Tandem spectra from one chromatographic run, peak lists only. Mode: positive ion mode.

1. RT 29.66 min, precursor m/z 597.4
mz: [186.5, 298.4, 354.4, 410.5, 417.5, 466.8, 485.1, 541.1, 578.9, 579.9]
height: [13, 59, 40, 39, 16, 33, 43, 100, 56, 13]

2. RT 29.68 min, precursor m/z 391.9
mz: [112.6, 148.8, 166.6, 259.7, 260.4, 278.6]
height: [8, 95, 46, 11, 28, 100]

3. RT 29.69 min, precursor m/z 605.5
mz: [410.0, 418.4, 425.7, 437.1, 493.1, 549.2, 594.9, 596.0, 605.2]
height: [6, 7, 7, 5, 40, 100, 13, 4, 29]

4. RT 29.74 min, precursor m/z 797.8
mz: [208.9, 503.5, 516.3, 641.5, 685.9, 717.9, 764.4, 779.7, 782.4, 797.7]
height: [25, 54, 21, 33, 46, 67, 58, 19, 70, 100]

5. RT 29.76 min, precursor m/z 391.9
mz: [112.0, 112.8, 148.8, 149.8, 166.6, 259.2, 259.8, 260.4, 278.6]
height: [4, 3, 90, 4, 48, 5, 5, 36, 100]

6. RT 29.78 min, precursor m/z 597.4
mz: [298.6, 353.9, 354.7, 361.5, 410.4, 417.7, 466.8, 484.9, 541.2, 578.9]
height: [23, 20, 49, 15, 32, 14, 33, 28, 100, 45]

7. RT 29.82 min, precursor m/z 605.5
mz: [410.1, 418.5, 425.8, 437.1, 493.1, 549.3, 595.0, 605.2]
height: [7, 5, 5, 3, 38, 100, 18, 29]

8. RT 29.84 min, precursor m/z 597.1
mz: [298.4, 354.0, 354.6, 361.5, 410.5, 466.7, 483.9, 484.9, 541.1, 578.9]
height: [40, 23, 54, 14, 39, 36, 22, 29, 100, 69]

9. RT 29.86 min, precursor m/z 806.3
mz: [413.1, 414.0, 414.7, 416.0, 488.6, 489.2, 706.9, 750.1, 788.0, 806.2]
height: [47, 100, 88, 47, 41, 33, 37, 39, 71, 44]

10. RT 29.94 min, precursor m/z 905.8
mz: [298.5, 324.9, 340.9, 342.1, 354.7, 357.3, 358.4, 428.7, 502.5, 904.2]
height: [7, 10, 5, 5, 37, 4, 43, 100, 5, 5]

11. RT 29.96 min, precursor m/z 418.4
mz: [291.4, 354.7, 361.8, 373.5, 375.4, 387.0, 408.9, 410.2, 416.9, 418.1]
height: [33, 42, 72, 33, 50, 32, 42, 40, 79, 100]

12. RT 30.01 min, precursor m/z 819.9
mz: [429.3, 510.3, 534.6, 540.9, 563.5, 626.2, 634.7, 775.7, 796.3, 820.1]
height: [25, 47, 47, 24, 17, 19, 47, 13, 60, 100]

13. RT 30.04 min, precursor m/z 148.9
mz: [102.6, 115.7, 116.6, 118.9, 119.5, 134.3, 146.5, 148.9]
height: [2, 4, 31, 2, 1, 25, 5, 100]

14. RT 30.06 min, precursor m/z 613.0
mz: [355.6, 361.1, 417.4, 432.3, 457.9, 498.6, 532.7, 575.2, 589.8, 612.6]
height: [37, 50, 43, 62, 27, 23, 27, 31, 23, 100]

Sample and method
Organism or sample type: Pseudomonas aeruginosa
Mass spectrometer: LCQ Advantage
Treatment: untreated
Strain: PA14
Project: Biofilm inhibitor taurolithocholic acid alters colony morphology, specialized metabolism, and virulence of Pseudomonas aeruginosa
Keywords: Bile acids, biofilms, taurolithocholic acid
